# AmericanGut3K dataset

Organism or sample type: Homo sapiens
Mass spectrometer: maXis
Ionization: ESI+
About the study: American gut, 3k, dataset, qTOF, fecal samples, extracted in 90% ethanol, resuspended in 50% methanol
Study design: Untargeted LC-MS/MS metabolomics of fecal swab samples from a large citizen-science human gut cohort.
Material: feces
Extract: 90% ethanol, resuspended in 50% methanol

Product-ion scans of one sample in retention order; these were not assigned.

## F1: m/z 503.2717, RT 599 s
[501.382, 100]
[501.337, 65]
[501.262, 27]
[477.413, 41]
[473.202, 38]
[470.100, 53]
[457.272, 34]
[457.245, 32]
[427.153, 26]
[411.277, 37]
[400.241, 26]
[367.216, 24]
[365.104, 35]
[311.291, 39]
[295.066, 27]
[294.177, 35]
[269.144, 31]
[254.288, 28]
[233.043, 43]
[229.217, 30]
[183.063, 37]
[80.944, 43]

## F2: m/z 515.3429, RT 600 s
[513.401, 50]
[513.284, 100]
[513.111, 50]
[512.518, 50]
[427.274, 36]
[415.925, 98]
[406.055, 68]
[379.217, 61]
[352.342, 41]
[334.311, 50]
[328.212, 41]
[310.296, 36]
[306.312, 55]
[298.893, 80]
[292.122, 61]
[290.989, 45]
[290.830, 43]
[233.131, 86]
[167.810, 73]
[133.086, 86]

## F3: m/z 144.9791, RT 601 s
[144.981, 31]
[131.960, 13]
[128.070, 4]
[121.966, 100]
[117.981, 4]

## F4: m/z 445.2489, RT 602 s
[443.339, 85]
[443.300, 100]
[443.176, 22]
[443.123, 28]
[442.365, 31]
[429.344, 32]
[425.303, 21]
[399.246, 21]
[373.240, 31]
[341.195, 22]
[318.993, 33]
[249.071, 33]
[225.044, 35]
[200.969, 33]
[183.060, 59]
[128.992, 30]

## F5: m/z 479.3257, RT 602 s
[479.320, 100]
[477.358, 3]
[465.260, 4]
[460.266, 4]
[438.972, 6]
[435.369, 5]
[403.190, 4]
[381.327, 5]
[311.132, 11]
[242.290, 5]
[208.220, 5]
[124.934, 10]
[116.995, 4]
[98.985, 10]
[89.059, 6]

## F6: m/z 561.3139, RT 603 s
[559.508, 12]
[559.380, 100]
[546.532, 7]
[523.005, 8]
[517.329, 13]
[516.325, 9]
[515.320, 16]
[499.900, 5]
[496.991, 6]
[475.783, 5]
[459.287, 8]
[457.280, 6]
[355.282, 6]
[310.305, 6]
[298.281, 6]
[282.278, 6]
[264.258, 5]
[228.129, 6]
[221.149, 6]
[143.838, 6]
[130.164, 7]
[82.945, 12]

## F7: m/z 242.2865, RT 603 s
[242.283, 100]
[240.191, 3]
[172.132, 3]
[172.096, 4]
[134.071, 2]
[85.102, 14]

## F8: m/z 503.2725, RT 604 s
[501.375, 76]
[501.310, 22]
[500.496, 37]
[462.964, 21]
[459.283, 39]
[458.284, 18]
[457.284, 100]
[437.261, 34]
[429.152, 19]
[363.109, 20]
[341.188, 34]
[341.077, 18]
[333.963, 38]
[311.219, 36]
[310.309, 30]
[275.052, 18]
[265.851, 21]
[253.038, 40]
[249.028, 36]
[249.010, 33]
[190.901, 30]
[140.070, 24]

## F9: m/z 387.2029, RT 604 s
[385.252, 100]
[385.188, 21]
[341.195, 67]
[341.164, 19]
[328.005, 26]
[327.247, 24]
[299.145, 18]
[284.157, 23]
[220.966, 20]
[184.890, 29]
[150.930, 31]
[80.948, 31]

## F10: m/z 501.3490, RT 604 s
[499.409, 34]
[498.474, 44]
[482.299, 31]
[459.282, 30]
[458.335, 55]
[457.323, 100]
[457.285, 69]
[457.259, 31]
[455.333, 42]
[445.256, 35]
[412.276, 31]
[339.332, 44]
[331.177, 32]
[321.295, 36]
[312.299, 57]
[311.295, 73]
[278.072, 39]
[251.046, 49]
[235.052, 34]
[220.158, 55]
[154.037, 32]
[87.045, 47]

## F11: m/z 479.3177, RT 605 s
[479.324, 100]
[477.504, 4]
[477.274, 4]
[476.294, 8]
[472.312, 6]
[436.369, 8]
[410.744, 4]
[392.844, 6]
[352.762, 7]
[350.997, 3]
[339.252, 5]
[312.143, 6]
[311.139, 15]
[309.775, 5]
[283.170, 9]
[148.983, 4]
[99.117, 5]
[82.946, 4]

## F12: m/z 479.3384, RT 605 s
[477.411, 38]
[471.997, 84]
[465.361, 42]
[443.458, 40]
[435.361, 47]
[434.468, 76]
[329.151, 49]
[268.821, 100]
[262.891, 67]
[254.236, 76]
[190.901, 78]
[169.197, 89]
[98.988, 62]

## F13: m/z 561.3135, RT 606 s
[559.536, 15]
[559.380, 100]
[559.283, 8]
[558.481, 6]
[558.393, 6]
[537.353, 6]
[536.247, 6]
[530.520, 9]
[515.327, 14]
[469.313, 10]
[376.979, 9]
[361.342, 5]
[327.338, 7]
[299.340, 5]
[282.283, 6]
[203.133, 7]
[181.119, 7]
[180.098, 6]
[175.026, 5]
[165.081, 7]
[123.115, 11]
[87.044, 7]

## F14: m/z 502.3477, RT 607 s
[502.347, 71]
[500.451, 80]
[499.352, 100]
[479.319, 58]
[475.444, 84]
[457.267, 78]
[444.141, 60]
[437.183, 58]
[369.122, 60]
[357.181, 64]
[341.228, 64]
[340.796, 58]
[323.113, 76]
[321.115, 58]
[311.284, 64]
[205.076, 62]
[183.002, 69]
[166.159, 64]
[157.080, 56]
[128.070, 62]
[89.055, 58]
[82.945, 71]

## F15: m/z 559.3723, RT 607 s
[557.422, 24]
[557.379, 47]
[556.409, 84]
[556.375, 33]
[515.310, 100]
[512.846, 24]
[496.199, 31]
[483.295, 23]
[438.986, 32]
[429.264, 23]
[408.199, 30]
[401.910, 33]
[335.258, 26]
[330.861, 29]
[312.303, 33]
[311.302, 24]
[217.070, 26]
[203.129, 50]
[198.090, 25]
[182.838, 50]
[124.052, 36]
[87.043, 62]

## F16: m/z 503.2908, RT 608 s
[501.394, 100]
[501.349, 88]
[501.305, 87]
[480.845, 37]
[471.175, 40]
[457.278, 65]
[450.462, 58]
[447.300, 32]
[400.240, 98]
[399.233, 32]
[386.304, 35]
[384.116, 40]
[371.156, 40]
[341.196, 35]
[313.301, 55]
[311.299, 55]
[306.322, 62]
[282.280, 47]
[254.180, 32]
[252.041, 32]
[240.269, 60]
[205.018, 40]

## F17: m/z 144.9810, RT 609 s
[144.981, 16]
[131.959, 16]
[121.966, 100]

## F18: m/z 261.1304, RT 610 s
[261.176, 12]
[261.128, 100]
[260.162, 13]

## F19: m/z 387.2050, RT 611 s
[387.202, 100]
[385.299, 8]
[385.258, 26]
[385.155, 4]
[367.342, 6]
[367.253, 4]
[342.203, 6]
[341.192, 16]
[283.140, 5]
[226.942, 4]
[206.096, 7]
[197.033, 6]

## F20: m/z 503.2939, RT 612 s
[501.376, 88]
[501.328, 74]
[500.441, 43]
[500.334, 47]
[485.388, 35]
[457.279, 100]
[427.157, 26]
[415.223, 28]
[411.252, 34]
[383.122, 46]
[275.212, 60]
[259.135, 41]
[222.012, 35]
[209.014, 29]
[181.087, 69]
[118.086, 32]

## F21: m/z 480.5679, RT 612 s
[478.488, 48]
[450.983, 55]
[437.342, 39]
[436.978, 73]
[436.497, 61]
[400.948, 75]
[395.904, 66]
[362.989, 43]
[324.244, 59]
[321.691, 48]
[315.194, 45]
[312.150, 100]
[311.126, 68]
[311.106, 41]
[296.994, 39]
[269.186, 75]
[177.105, 84]
[175.030, 52]

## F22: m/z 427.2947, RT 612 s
[425.495, 37]
[425.299, 88]
[409.287, 49]
[201.011, 98]
[177.113, 100]
[164.090, 77]
[161.003, 40]
[151.116, 91]
[90.973, 58]

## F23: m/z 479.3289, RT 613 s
[479.324, 100]
[477.291, 14]
[476.976, 8]
[476.495, 7]
[476.248, 9]
[439.841, 5]
[436.377, 8]
[421.183, 6]
[393.159, 9]
[312.143, 9]
[311.135, 16]
[254.988, 10]
[251.128, 8]
[239.154, 5]
[236.935, 8]
[162.990, 7]
[149.180, 7]
[146.908, 6]
[142.952, 5]
[124.938, 6]
[113.131, 6]
[98.985, 6]

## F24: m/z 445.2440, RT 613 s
[445.240, 100]
[443.430, 5]
[443.341, 25]
[443.305, 34]
[443.246, 6]
[443.105, 4]
[399.239, 18]
[386.112, 5]
[375.241, 6]
[285.165, 7]
[283.148, 4]
[277.037, 6]
[89.061, 6]
[87.042, 8]

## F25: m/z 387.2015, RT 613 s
[387.196, 100]
[385.265, 20]
[385.191, 4]
[368.274, 7]
[341.193, 10]
[325.094, 8]
[322.325, 5]
[295.188, 6]
[285.151, 7]
[284.254, 5]
[146.912, 6]
[109.066, 5]

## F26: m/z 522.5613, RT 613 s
[520.584, 68]
[520.513, 49]
[519.548, 43]
[519.267, 33]
[517.989, 41]
[502.343, 37]
[492.313, 30]
[479.324, 54]
[466.248, 30]
[391.047, 27]
[270.276, 51]
[216.919, 73]
[205.097, 33]
[205.049, 27]
[190.901, 100]

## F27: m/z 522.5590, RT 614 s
[522.559, 100]
[520.550, 9]
[520.425, 4]
[520.273, 4]
[519.343, 9]
[506.538, 10]
[503.475, 5]
[480.330, 6]
[479.336, 14]
[375.248, 6]
[330.852, 4]
[271.210, 8]
[270.315, 6]
[270.280, 5]
[254.251, 12]
[226.926, 5]
[205.122, 6]
[194.808, 8]
[190.907, 9]

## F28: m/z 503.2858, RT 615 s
[503.281, 100]
[501.377, 17]
[501.329, 18]
[500.421, 4]
[499.151, 3]
[458.266, 4]
[457.283, 11]
[441.791, 5]
[416.228, 4]
[415.252, 4]
[411.289, 6]
[371.374, 5]
[356.246, 5]
[319.123, 4]
[254.249, 4]
[251.042, 5]
[216.922, 5]
[214.160, 4]
[207.015, 9]
[178.988, 4]
[147.121, 5]
[123.116, 4]

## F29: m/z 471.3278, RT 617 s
[471.334, 100]
[469.389, 5]
[468.538, 18]
[468.356, 5]
[467.538, 4]
[453.306, 4]
[447.983, 7]
[424.342, 5]
[423.324, 7]
[409.125, 4]
[400.970, 5]
[385.222, 4]
[383.170, 4]
[369.136, 5]
[343.125, 4]
[234.891, 5]
[230.227, 4]
[229.213, 4]
[190.903, 5]
[133.064, 5]
[87.047, 6]
[86.082, 5]

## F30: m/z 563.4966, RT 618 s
[561.514, 5]
[561.399, 13]
[561.325, 100]
[560.514, 7]
[560.388, 18]
[560.347, 6]
[515.323, 7]
[479.327, 5]
[440.961, 6]
[357.143, 5]
[311.243, 5]
[310.313, 8]
[299.304, 8]
[291.276, 5]
[283.267, 7]
[265.246, 5]
[245.248, 6]
[139.108, 5]
[111.117, 5]
[97.099, 5]
[90.977, 7]
[89.061, 5]

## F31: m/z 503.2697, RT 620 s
[501.430, 26]
[501.374, 100]
[501.322, 81]
[487.564, 28]
[486.510, 27]
[457.280, 73]
[435.220, 18]
[433.174, 39]
[400.236, 18]
[399.238, 24]
[363.327, 19]
[342.208, 21]
[168.082, 35]
[155.140, 37]
[124.946, 32]
[90.975, 31]

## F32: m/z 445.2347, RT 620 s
[445.240, 100]
[443.335, 11]
[443.287, 35]
[443.199, 10]
[426.275, 10]
[401.231, 9]
[400.233, 7]
[400.203, 7]
[399.223, 7]
[389.343, 10]
[386.328, 9]
[341.193, 16]
[257.241, 6]
[189.056, 8]
[157.130, 12]
[133.098, 10]

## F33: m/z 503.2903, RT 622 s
[503.284, 100]
[501.393, 7]
[501.353, 6]
[501.302, 4]
[501.200, 4]
[475.873, 6]
[462.004, 6]
[457.274, 19]
[443.440, 4]
[436.164, 5]
[399.245, 4]
[370.366, 6]
[314.810, 5]
[195.097, 4]
[174.997, 5]
[167.923, 6]
[159.988, 6]
[127.995, 4]

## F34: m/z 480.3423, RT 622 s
[478.511, 59]
[477.498, 45]
[436.306, 32]
[426.145, 43]
[421.162, 61]
[383.129, 70]
[344.226, 39]
[342.997, 48]
[311.292, 100]
[311.133, 68]
[293.060, 61]
[283.259, 46]
[267.146, 64]
[265.146, 41]
[224.112, 59]
[214.033, 36]
[177.086, 64]
[172.113, 52]
[153.093, 41]
[142.951, 50]
[128.064, 66]
[116.135, 43]

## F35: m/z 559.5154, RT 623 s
[559.511, 100]
[557.531, 10]
[557.354, 12]
[515.323, 11]
[473.270, 5]
[462.317, 7]
[401.229, 5]
[312.300, 12]
[311.302, 6]
[297.103, 8]
[281.235, 5]
[280.191, 6]
[273.237, 7]
[261.161, 6]
[254.900, 7]
[203.127, 7]
[179.139, 6]
[145.088, 5]
[141.159, 7]
[141.090, 6]
[89.059, 8]
[88.047, 12]

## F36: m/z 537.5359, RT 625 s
[537.539, 52]
[534.569, 5]
[489.812, 4]
[310.313, 4]
[299.306, 27]
[284.291, 5]
[283.282, 26]
[282.280, 100]
[281.289, 7]

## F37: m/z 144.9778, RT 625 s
[144.980, 24]
[131.961, 21]
[121.966, 100]

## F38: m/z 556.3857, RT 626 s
[556.394, 44]
[554.553, 100]
[554.420, 45]
[553.851, 58]
[553.465, 45]
[537.538, 76]
[536.542, 58]
[503.213, 34]
[320.213, 34]
[284.267, 37]
[283.287, 35]
[270.015, 33]
[259.134, 41]
[203.130, 59]
[198.111, 33]
[157.123, 38]
[148.983, 41]
[133.087, 52]
[89.059, 32]
[88.047, 45]
[87.041, 37]
[84.084, 38]

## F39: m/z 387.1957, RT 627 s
[387.199, 100]
[385.253, 38]
[341.187, 6]
[339.220, 4]
[320.154, 6]
[319.161, 6]
[284.163, 9]
[173.110, 6]
[87.034, 6]

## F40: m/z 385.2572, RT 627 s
[385.261, 100]
[383.455, 14]
[383.274, 69]
[370.210, 13]
[341.199, 46]
[339.336, 13]
[295.171, 11]
[280.997, 15]
[263.157, 15]
[153.085, 16]

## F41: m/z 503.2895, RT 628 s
[501.420, 26]
[501.378, 100]
[501.350, 66]
[500.356, 42]
[460.972, 40]
[459.345, 21]
[458.295, 23]
[457.268, 45]
[404.416, 29]
[399.234, 21]
[363.253, 32]
[333.047, 34]
[295.740, 29]
[248.177, 31]
[223.043, 35]
[204.127, 42]
[117.057, 31]
[116.144, 22]

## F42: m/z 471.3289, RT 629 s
[471.333, 100]
[469.382, 9]
[469.208, 4]
[468.534, 34]
[468.497, 6]
[468.399, 6]
[468.346, 6]
[467.546, 5]
[467.498, 6]
[452.360, 7]
[414.961, 6]
[371.273, 9]
[361.107, 6]
[342.957, 6]
[311.299, 5]
[244.082, 4]
[165.094, 5]
[119.086, 5]

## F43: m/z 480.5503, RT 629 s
[480.554, 100]
[461.275, 6]
[436.986, 10]
[415.004, 8]
[343.115, 8]
[330.155, 7]
[329.148, 10]
[310.306, 8]
[297.063, 7]
[266.872, 10]
[228.268, 6]
[202.906, 10]
[175.956, 7]
[175.139, 10]
[124.936, 7]
[87.042, 8]

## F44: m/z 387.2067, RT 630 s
[385.254, 100]
[385.147, 18]
[382.879, 21]
[372.231, 12]
[341.182, 28]
[321.954, 11]
[318.995, 10]
[296.185, 19]
[222.823, 19]
[221.127, 14]
[89.064, 16]
